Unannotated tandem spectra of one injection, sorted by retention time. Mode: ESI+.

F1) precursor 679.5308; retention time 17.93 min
621.4518: 100; 194.1076: 89; 662.4470: 69; 661.4797: 68; 382.2952: 57; 220.1211: 48; 485.4171: 27; 620.1858: 22; 451.4610: 22; 548.6204: 21; 533.6402: 21; 579.6244: 20; 336.0863: 19; 503.5047: 19; 632.5460: 17; 649.3062: 16; 391.2432: 15; 223.9567: 14

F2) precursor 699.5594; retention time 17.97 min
641.5524: 100; 601.6315: 34; 292.2359: 26; 310.2719: 23; 280.2856: 16; 256.2398: 15; 681.4987: 14; 296.3232: 14; 682.4368: 13; 328.2153: 12; 172.0587: 11; 623.5703: 10; 402.3064: 10; 294.2144: 10; 302.1952: 9; 202.0524: 9; 293.0057: 8; 279.2713: 7

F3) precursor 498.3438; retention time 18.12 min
480.3425: 100; 183.9843: 19; 479.4015: 11; 185.0146: 9; 185.9985: 7; 104.0348: 6; 478.3998: 4

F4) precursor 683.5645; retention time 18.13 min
625.4535: 100; 294.1727: 86; 280.2021: 69; 607.5090: 67; 256.0833: 54; 354.2665: 49; 198.0860: 39; 230.1243: 33; 228.0804: 29; 296.1902: 26; 386.3662: 26; 172.0576: 23; 202.0678: 22; 269.1794: 19; 210.0515: 18; 276.1731: 13; 282.1364: 12; 286.1818: 11

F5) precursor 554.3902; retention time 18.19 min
413.3106: 100; 496.3716: 48; 536.3599: 14; 537.4459: 7; 509.4356: 7; 414.0041: 2

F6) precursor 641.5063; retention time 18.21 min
585.3674: 100; 623.5178: 70; 584.2991: 59; 605.7630: 53; 597.4894: 48; 624.4503: 47; 553.1097: 42; 538.4308: 34; 529.2194: 26; 401.9991: 26; 500.4408: 25; 220.0821: 25; 582.5477: 24; 517.1573: 23; 523.5090: 23; 499.4055: 21; 588.4867: 21; 289.1014: 19

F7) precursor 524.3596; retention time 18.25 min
184.0729: 100; 185.0766: 36; 186.0773: 25; 104.1069: 5; 506.3510: 2

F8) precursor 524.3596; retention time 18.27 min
506.3753: 100; 183.9894: 68; 184.9995: 26; 186.0689: 20; 504.4260: 4; 478.3396: 3; 496.4432: 2; 479.4015: 2

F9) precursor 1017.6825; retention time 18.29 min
184.0731: 100; 496.3393: 21; 104.1069: 19; 522.3548: 5; 478.3283: 4

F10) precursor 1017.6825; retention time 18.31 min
522.3704: 100; 496.3520: 95; 625.4823: 43; 478.4220: 17; 504.3665: 10; 510.4775: 10; 679.4554: 7; 536.3804: 7; 958.7698: 3; 520.3323: 2

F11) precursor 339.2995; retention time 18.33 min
267.2539: 100; 283.2540: 17; 195.1058: 10; 227.1284: 9; 233.2684: 8; 175.0204: 8; 312.3250: 7; 78.9697: 6; 177.1285: 5; 226.2664: 5; 303.2487: 5; 289.2916: 5; 283.8855: 4; 254.1173: 4; 257.1115: 4; 275.1964: 4; 155.0797: 3

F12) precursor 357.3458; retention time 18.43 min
340.3353: 100; 269.0273: 74; 319.3579: 73; 315.2462: 63; 339.2745: 56; 287.1934: 43; 312.3466: 32; 325.3791: 29; 300.2249: 16; 280.1046: 14; 301.2737: 12; 163.0295: 11; 132.9128: 10

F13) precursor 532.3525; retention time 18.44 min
375.1711: 100; 431.2336: 25; 319.1086: 15; 487.2957: 3

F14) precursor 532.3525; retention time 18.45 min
487.2638: 100; 431.2026: 22; 488.0608: 3

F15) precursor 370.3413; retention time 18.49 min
195.0354: 100; 116.9676: 21; 328.0794: 11; 268.9500: 6; 106.0850: 4; 329.0063: 4; 310.9921: 4; 327.0781: 3; 285.9774: 2; 163.9027: 2; 146.0366: 2; 130.9445: 2; 130.8963: 2; 97.9752: 2; 141.0166: 2; 285.1183: 2

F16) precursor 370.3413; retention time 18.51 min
329.0633: 100; 353.2264: 74; 325.2225: 31; 311.0867: 29; 352.3302: 25; 195.0799: 22; 237.2246: 17; 296.3465: 13; 106.1024: 9; 242.0344: 8; 229.2790: 8; 314.2811: 7; 162.1709: 7; 238.1291: 7; 332.3459: 7; 286.2307: 6; 269.0811: 6; 138.1031: 5

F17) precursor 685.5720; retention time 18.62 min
627.4617: 100; 430.0719: 78; 609.6385: 56; 429.1047: 55; 296.2021: 40; 355.2493: 30; 294.2934: 29; 667.4717: 29; 356.0881: 29; 198.0741: 25; 277.2771: 22; 406.2365: 20; 281.1876: 19; 172.0937: 19; 298.2629: 19; 256.1712: 18; 626.4147: 18; 228.0972: 18

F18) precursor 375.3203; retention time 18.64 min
188.0648: 100; 172.0688: 83; 216.0684: 42; 154.9968: 37; 217.0986: 34; 142.0336: 30; 171.0512: 18; 173.0674: 16; 125.0138: 15; 135.0211: 13; 170.0574: 10; 284.2171: 9; 107.0689: 8; 153.0666: 8; 109.1344: 6; 261.1828: 4; 97.0535: 3; 330.2711: 3

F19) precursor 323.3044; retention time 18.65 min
278.2726: 100; 305.2726: 23; 182.1825: 10; 210.8896: 9; 179.1814: 7; 288.3351: 7; 277.3434: 7; 264.3091: 6; 208.2205: 5; 306.1710: 5; 287.2862: 5; 291.1514: 5; 208.8691: 4; 263.1194: 4; 165.0187: 3; 158.0900: 3; 212.9181: 3; 221.2697: 3

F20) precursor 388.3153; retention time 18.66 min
371.3473: 100; 343.2138: 87; 370.3020: 51; 163.1466: 36; 325.1860: 33; 138.1512: 18; 332.3343: 17; 280.2826: 17; 201.0045: 13; 157.0925: 10; 272.3089: 10; 289.2073: 8; 331.4117: 8; 356.1939: 7; 378.7941: 7; 219.1258: 7; 165.1323: 6; 137.0910: 6

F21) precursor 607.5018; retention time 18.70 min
589.4877: 100; 551.5462: 30; 590.2798: 27; 571.3368: 24; 224.0982: 24; 312.1105: 21; 510.2003: 20; 572.6076: 18; 507.6636: 16; 280.2394: 14; 576.3815: 14; 506.1892: 14; 393.3325: 12; 520.3879: 12; 495.4344: 11; 479.4644: 11; 267.3161: 10; 402.3540: 10

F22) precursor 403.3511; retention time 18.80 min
319.1443: 100; 331.2563: 43; 231.1543: 43; 349.3573: 41; 305.2042: 37; 359.1319: 35; 223.2240: 33; 385.1336: 33; 386.2113: 29; 163.0406: 28; 291.1827: 19; 367.3989: 16; 326.1957: 15; 303.3004: 13; 357.3497: 11; 344.7489: 11; 125.0389: 10; 235.1856: 9

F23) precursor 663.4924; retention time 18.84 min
607.4827: 100; 368.1733: 16; 478.4741: 14; 551.5196: 11; 620.2148: 11; 366.1260: 10; 602.7517: 10; 339.1359: 9; 606.4686: 9; 505.3553: 8; 382.2922: 7; 405.4307: 7; 631.6043: 6; 333.3562: 5; 352.1859: 5; 645.3843: 5; 250.2502: 4; 545.6113: 4

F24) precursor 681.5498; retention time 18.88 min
623.5712: 100; 292.2786: 15; 663.4825: 7; 310.1811: 7; 285.2624: 6; 279.1828: 5; 280.1721: 5; 328.2869: 5; 210.1477: 5; 510.2843: 5; 320.2943: 4; 496.4357: 4; 605.5454: 4; 357.2774: 4; 621.2559: 3; 195.0824: 3; 500.4435: 3; 296.7043: 3

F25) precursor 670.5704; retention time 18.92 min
498.3571: 100; 652.5748: 76; 391.3283: 21; 610.3251: 21; 524.3612: 18; 437.3199: 18; 461.2045: 16; 526.3741: 16; 572.5211: 15; 529.4185: 14; 568.2288: 13; 512.4362: 13; 584.5828: 13; 325.3030: 12; 653.5109: 12; 346.2867: 12; 607.6116: 12; 433.4378: 11

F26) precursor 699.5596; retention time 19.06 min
681.5340: 100; 641.6620: 95; 623.5787: 52; 601.5167: 49; 636.4631: 46; 570.0503: 29; 558.6072: 27; 656.3682: 23; 682.6255: 22; 288.7468: 21; 362.3468: 19; 667.4625: 19; 286.1530: 18; 579.9321: 17; 233.0519: 17; 669.3469: 16; 310.1846: 15; 433.1211: 11

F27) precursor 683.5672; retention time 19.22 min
625.5101: 100; 294.2100: 63; 280.1869: 46; 607.5310: 32; 198.0642: 32; 354.2947: 29; 624.7094: 19; 296.2200: 19; 210.1588: 18; 292.1457: 16; 256.1588: 16; 172.0657: 15; 286.1761: 15; 228.0970: 15; 386.2641: 15; 269.1471: 11; 276.1915: 11; 193.1066: 10

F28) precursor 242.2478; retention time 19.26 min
224.2073: 100; 225.1627: 71; 185.1837: 27; 126.1547: 22; 183.0354: 18; 152.0886: 18; 159.1619: 17; 210.9896: 17; 128.1667: 16; 210.1190: 15; 143.0229: 12; 215.1421: 11; 136.0525: 11; 184.1285: 8; 180.8949: 6

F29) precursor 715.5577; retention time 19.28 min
657.4795: 100; 698.3354: 36; 697.4794: 18; 378.1443: 14; 209.0453: 10; 656.5801: 8; 184.0682: 5; 226.0685: 4; 574.4313: 4; 630.3337: 4; 230.1262: 4; 296.1828: 4; 362.1777: 3; 280.2156: 3; 683.6655: 3; 622.3579: 3; 658.1093: 3; 256.0652: 3

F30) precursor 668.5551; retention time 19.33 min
583.2422: 100; 650.5051: 73; 612.4161: 66; 609.4067: 65; 570.5607: 42; 412.3582: 42; 613.2939: 41; 658.9666: 41; 604.2274: 39; 377.0973: 36; 309.1783: 34; 331.1016: 32; 636.6622: 31; 548.4590: 29; 318.1838: 26; 465.0594: 26; 625.3466: 24; 462.2866: 24

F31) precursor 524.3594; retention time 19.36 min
506.3844: 100; 184.0141: 14; 463.2394: 10; 185.1053: 7; 186.1025: 4; 504.5214: 4

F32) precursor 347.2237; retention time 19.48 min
330.2055: 100; 264.1356: 49; 206.0506: 34; 170.0681: 11; 208.2074: 3; 144.1616: 3; 142.1620: 2

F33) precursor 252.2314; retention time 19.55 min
235.1517: 100; 234.1367: 49; 216.2589: 26; 224.1448: 22; 196.2260: 20; 98.0652: 20; 205.1933: 20; 188.1017: 16; 207.2242: 15; 120.1255: 13; 112.0398: 12; 179.0465: 9; 236.9404: 8; 116.9613: 7; 164.9590: 6; 164.0924: 4

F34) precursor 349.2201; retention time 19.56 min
332.2094: 100; 266.0963: 42; 207.9671: 32; 170.0693: 8; 331.2742: 6; 333.1573: 4; 144.1472: 3; 280.3382: 3; 133.1654: 2

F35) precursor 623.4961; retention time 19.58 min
184.0728: 100; 623.4982: 67; 443.2522: 67; 283.0180: 62; 341.3039: 35; 265.0078: 29; 185.0766: 17; 461.2610: 16; 203.0520: 9; 605.3045: 7; 128.9532: 7; 292.2261: 6; 176.9928: 6; 357.0527: 5; 381.2990: 4; 172.1320: 3; 293.2097: 3; 95.0853: 3

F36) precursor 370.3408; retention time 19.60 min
195.0351: 100; 116.9677: 29; 328.0799: 17; 106.0863: 9; 160.9763: 5; 192.8183: 5; 104.0745: 5

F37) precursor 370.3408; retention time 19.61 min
352.2856: 100; 302.3707: 87; 353.2446: 74; 313.7285: 59; 307.2686: 48; 328.0228: 47; 355.2905: 42; 296.2360: 40; 252.1068: 39; 284.9556: 31; 329.0879: 29; 326.3638: 26; 325.1896: 26; 226.0892: 22; 106.1136: 20; 303.1272: 18; 194.9367: 18; 282.0344: 14

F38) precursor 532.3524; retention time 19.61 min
375.1707: 100; 431.2333: 77; 487.2956: 28; 532.3498: 4; 319.1077: 4; 146.9814: 2

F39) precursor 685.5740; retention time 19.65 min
627.5101: 100; 609.4841: 44; 296.2039: 30; 282.2578: 21; 294.2839: 20; 295.2220: 19; 626.6692: 18; 298.1939: 16; 430.1443: 16; 280.2324: 15; 356.2446: 14; 281.2582: 13; 355.3078: 11; 591.5869: 11; 211.0477: 10; 509.5610: 10; 172.1547: 9; 278.2268: 8

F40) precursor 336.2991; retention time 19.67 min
293.1582: 100; 235.0110: 26; 226.2643: 25; 301.0960: 18; 248.0848: 13; 292.1531: 13; 95.9752: 9; 166.2123: 8; 179.1480: 7; 268.0327: 6; 295.1272: 6; 266.1258: 5; 294.2783: 3

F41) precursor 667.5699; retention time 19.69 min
308.9128: 100; 465.3621: 64; 649.5008: 57; 632.3444: 51; 505.4190: 31; 591.6319: 28; 538.3568: 27; 559.2218: 25; 611.8386: 25; 225.0931: 25; 610.4326: 24; 581.4111: 23; 597.7983: 23; 605.2754: 22; 290.8890: 22; 441.3552: 22; 172.0996: 21; 509.4051: 20

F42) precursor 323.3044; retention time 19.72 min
92.0800: 100

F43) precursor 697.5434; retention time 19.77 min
639.4292: 100; 653.3189: 27; 599.5568: 20; 308.2454: 14; 621.4442: 14; 637.4215: 14; 296.2259: 13; 360.1616: 12; 294.1341: 9; 400.3270: 8; 665.5398: 8; 679.3990: 8; 600.5071: 7; 680.4354: 7; 278.1483: 7; 256.1632: 6; 652.2957: 6; 589.5157: 5

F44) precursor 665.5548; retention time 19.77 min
194.1145: 100; 223.1171: 65; 352.2448: 41; 180.0989: 29; 224.1248: 23; 336.2502: 14; 350.2289: 14; 164.9199: 11; 184.0730: 10; 222.1090: 9; 338.2638: 8; 395.2494: 8; 296.1461: 7; 220.1302: 6; 170.1168: 6; 150.0886: 6; 297.1489: 5; 279.2310: 5

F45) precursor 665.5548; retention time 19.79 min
605.1871: 100; 609.4183: 87; 580.1416: 76; 608.3826: 47; 638.6916: 46; 541.4596: 44; 636.2388: 40; 645.2183: 40; 401.7775: 32; 525.3316: 32; 465.4363: 30; 387.1779: 29; 593.5870: 25; 579.2761: 24; 634.6293: 22; 620.5807: 21; 386.1890: 21; 480.1275: 20

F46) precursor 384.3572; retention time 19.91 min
302.2563: 100; 366.3410: 70; 204.0418: 63; 311.8674: 45; 300.1318: 45; 173.1196: 45; 328.1826: 38; 357.3607: 32; 325.2077: 31; 327.2502: 28; 215.1602: 27; 356.2395: 21; 192.1505: 21; 288.3306: 20; 191.1636: 14; 196.0790: 14; 284.9225: 13; 194.0904: 9

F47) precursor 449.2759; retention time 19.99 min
431.4355: 100; 393.1718: 76; 432.3658: 67; 405.4527: 16; 394.1588: 13; 433.3868: 9; 313.2847: 9; 184.0829: 8; 305.0200: 8; 255.2393: 8; 414.3203: 8; 404.2124: 7; 221.0632: 7; 396.4036: 6; 347.2085: 5; 365.1819: 5; 351.3297: 5; 237.0537: 5

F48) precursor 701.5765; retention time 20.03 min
683.4683: 100; 643.3775: 69; 603.6340: 47; 177.1643: 45; 656.5552: 42; 685.5315: 38; 673.1719: 37; 516.5901: 31; 682.4701: 28; 388.9163: 28; 500.2831: 25; 666.4487: 22; 670.3395: 22; 305.9700: 21; 622.5580: 21; 644.3809: 19; 671.8250: 19; 404.2991: 19

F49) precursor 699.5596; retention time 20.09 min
657.4147: 100; 641.5931: 72; 681.5750: 48; 656.5441: 46; 655.4407: 37; 664.6348: 32; 541.6465: 31; 682.5116: 30; 310.3187: 24; 420.3607: 17; 683.5960: 17; 578.9937: 16; 614.9710: 15; 276.2537: 14; 651.3690: 12; 517.6232: 12; 638.5986: 12; 249.0143: 11

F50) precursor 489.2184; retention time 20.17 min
377.0902: 100; 321.0281: 63; 489.2151: 59; 433.1526: 33; 147.0202: 14; 165.0307: 5; 117.0098: 5; 241.0614: 3; 347.0800: 3; 175.0154: 2

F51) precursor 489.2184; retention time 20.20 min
433.1310: 100; 377.0768: 37; 472.3143: 8; 471.2631: 6

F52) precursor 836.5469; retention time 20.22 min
651.6398: 100; 749.5394: 59; 777.5842: 23; 738.6562: 21; 608.3098: 14; 818.5769: 12; 552.2855: 9; 804.4431: 8; 524.2734: 7; 781.3293: 7; 793.8750: 7; 716.6420: 6; 459.2145: 6; 690.1334: 6; 664.4721: 5; 778.7239: 5; 750.5012: 5; 554.4143: 4

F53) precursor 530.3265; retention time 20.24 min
512.3051: 100; 443.2875: 91; 471.3634: 61; 487.2578: 41; 488.2333: 31; 264.0972: 24; 377.3814: 18; 339.7527: 17; 485.3387: 14; 195.1684: 8; 474.3238: 6

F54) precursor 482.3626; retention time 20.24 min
104.1070: 100; 482.3597: 52; 184.0731: 23; 124.9997: 5

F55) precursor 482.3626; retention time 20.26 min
104.0469: 100; 464.3697: 13; 465.3192: 11; 183.9458: 4; 341.4084: 3; 423.2979: 3; 437.3920: 2; 463.5449: 2

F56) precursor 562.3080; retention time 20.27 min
331.0850: 100; 332.0882: 61; 433.1533: 33; 110.0595: 26; 445.2683: 21; 104.1068: 18; 275.0223: 15; 239.0459: 13; 175.0143: 12; 377.0876: 12; 505.0949: 9; 469.3242: 7; 276.0300: 7; 244.9977: 6; 124.0745: 6; 296.1283: 5; 539.4800: 5; 146.0607: 5

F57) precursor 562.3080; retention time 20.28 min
505.9254: 100; 313.2380: 43; 507.1473: 33; 543.4690: 23; 544.5128: 21; 320.2550: 10; 333.1712: 9; 421.5189: 9; 443.1187: 8; 479.5146: 7; 260.1265: 7; 477.1936: 6; 332.1244: 6; 504.2121: 6; 306.1825: 6; 375.1031: 6; 469.0411: 5; 405.0289: 5

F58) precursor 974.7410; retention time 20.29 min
220.1302: 100; 250.1407: 96; 194.1144: 80; 350.2289: 34; 280.1504: 26; 334.2354: 19; 318.2388: 19; 206.1145: 15; 233.1369: 13; 320.2555: 12; 974.7354: 12; 352.2443: 10; 236.1241: 9; 506.3412: 8; 165.1113: 8; 278.1357: 8; 336.2461: 7; 94.0263: 7

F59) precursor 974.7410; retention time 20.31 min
677.5435: 100; 506.4276: 70; 647.6089: 69; 956.5610: 51; 645.5611: 50; 350.2423: 45; 577.4010: 41; 575.4445: 39; 250.0718: 39; 661.6027: 35; 547.4723: 35; 545.4255: 28; 334.2020: 27; 320.2990: 25; 352.2781: 25; 318.2838: 25; 679.8287: 22; 887.3969: 22

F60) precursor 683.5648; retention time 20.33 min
625.5234: 100; 294.2095: 71; 316.1738: 22; 172.0909: 22; 210.1082: 17; 296.2409: 15; 624.6517: 15; 354.3069: 13; 277.1929: 13; 276.2205: 12; 280.2421: 12; 386.2730: 12; 607.5161: 11; 193.0661: 7; 292.1945: 7; 170.0676: 6; 369.3449: 5; 312.2317: 5

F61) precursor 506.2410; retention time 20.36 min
488.5468: 100; 449.9450: 65; 476.3700: 54; 352.2703: 40; 471.4421: 39; 226.2248: 36; 226.9943: 35; 276.0381: 29; 333.0624: 27; 447.2960: 25; 434.3503: 25; 224.0192: 24; 220.9769: 23; 335.3299: 22; 304.2344: 21; 357.3303: 17; 497.0310: 16; 225.1484: 15

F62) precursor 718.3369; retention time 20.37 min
561.1555: 100; 617.2172: 51; 505.0932: 28; 331.0849: 27; 387.1472: 21; 184.0729: 11; 198.9917: 10; 673.2795: 9; 275.0222: 3; 349.0944: 3; 239.0463: 3; 449.0305: 3

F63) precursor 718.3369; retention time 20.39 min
673.3616: 100; 718.3455: 61; 700.5435: 27; 699.4934: 15; 659.4454: 12; 577.4918: 7; 674.8071: 7; 658.5603: 7; 701.5332: 6; 592.4684: 5; 620.6176: 5; 619.4664: 5; 377.3567: 4; 355.1975: 4; 533.0919: 4; 657.3986: 4; 634.4094: 3; 621.6019: 3

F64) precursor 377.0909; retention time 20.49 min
321.0045: 100

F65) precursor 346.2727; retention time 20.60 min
261.1986: 100; 304.1564: 68; 301.0355: 41; 260.2039: 38; 234.0506: 33; 329.3539: 27; 241.1311: 26; 207.1586: 25; 328.0688: 20; 227.2591: 16; 290.2524: 13; 147.1238: 13; 201.1358: 12; 161.0454: 12; 173.0694: 12; 199.9883: 10; 310.2526: 9; 239.2235: 7

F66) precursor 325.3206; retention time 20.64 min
253.2418: 100; 307.2851: 37; 308.3444: 29; 297.2500: 21; 269.1200: 14; 217.2036: 10; 271.1989: 9; 267.1813: 8; 223.1028: 7; 279.2602: 7; 265.2127: 7; 211.0504: 7; 169.0723: 6; 171.1077: 6; 293.2550: 5; 165.1233: 5; 282.2085: 5; 283.3120: 5

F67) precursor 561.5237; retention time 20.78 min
281.1785: 100; 282.1919: 60; 280.2180: 38; 264.1635: 16; 365.2994: 8; 263.2367: 8; 265.1700: 6; 246.1479: 6; 364.2662: 6; 245.2095: 5; 544.4119: 5; 543.4227: 3; 390.4201: 2

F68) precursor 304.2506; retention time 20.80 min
287.2566: 100; 149.0087: 23; 151.1720: 22; 189.0858: 18; 276.1489: 9; 120.9616: 7; 207.1433: 7; 294.0031: 6; 109.0578: 6; 286.3345: 3

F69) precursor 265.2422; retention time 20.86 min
247.1761: 100; 247.9041: 15; 245.1455: 12; 177.1750: 11; 138.1770: 9; 156.1085: 8; 222.1802: 7; 111.0188: 7; 165.1098: 7; 121.1539: 7; 161.0276: 6; 191.1399: 5; 197.1867: 5; 110.0165: 4; 134.1051: 4; 56.0214: 3; 136.0950: 3; 152.0661: 3

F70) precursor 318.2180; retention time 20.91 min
247.1520: 100; 222.0106: 91; 301.2772: 85; 263.0557: 37; 262.1408: 35

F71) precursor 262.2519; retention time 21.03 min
245.2880: 100; 207.0937: 17; 123.0837: 11; 175.1543: 9; 219.2393: 8; 135.0683: 7; 189.1110: 6; 165.1971: 5; 147.0824: 5; 137.0908: 5

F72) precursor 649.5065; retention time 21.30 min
649.5090: 100; 194.1146: 67; 280.1512: 39; 236.1249: 33; 220.1304: 25; 336.2506: 24; 184.0732: 19; 250.1406: 18; 281.1551: 16; 334.2347: 11; 206.1138: 9; 320.2574: 8; 208.1294: 7; 393.2873: 7; 282.1575: 7; 318.2398: 7; 335.2379: 6; 350.2273: 6

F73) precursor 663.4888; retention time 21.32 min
194.1146: 100; 220.1301: 95; 495.2640: 46; 616.5085: 33; 518.4000: 32; 184.0731: 30; 206.1144: 30; 439.2034: 20; 517.3962: 20; 320.2543: 17; 318.2388: 17; 663.4920: 15; 180.0989: 15; 236.1252: 13; 224.1250: 12; 615.5043: 11; 296.1452: 9; 321.2593: 9

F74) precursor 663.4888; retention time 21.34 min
518.5131: 100; 607.4352: 78; 616.6280: 78; 534.5609: 26; 517.3890: 24; 632.5804: 18; 366.2578: 16; 447.3172: 16; 194.1541: 16; 184.0432: 15; 603.6051: 14; 551.4308: 14; 239.0516: 13; 625.4966: 13; 627.4037: 13; 395.8883: 11; 203.1267: 9; 224.1097: 8

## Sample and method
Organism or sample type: Mus musculus
Mass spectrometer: LTQ Orbitrap Velos
Material: brain cortex
Time: 6 days
Extract: MPLEx chloroform/methanol, lipid phase
Strain: C57BL/6J
Method: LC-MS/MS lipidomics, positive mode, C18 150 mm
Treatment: wild-type West Nile virus
Project: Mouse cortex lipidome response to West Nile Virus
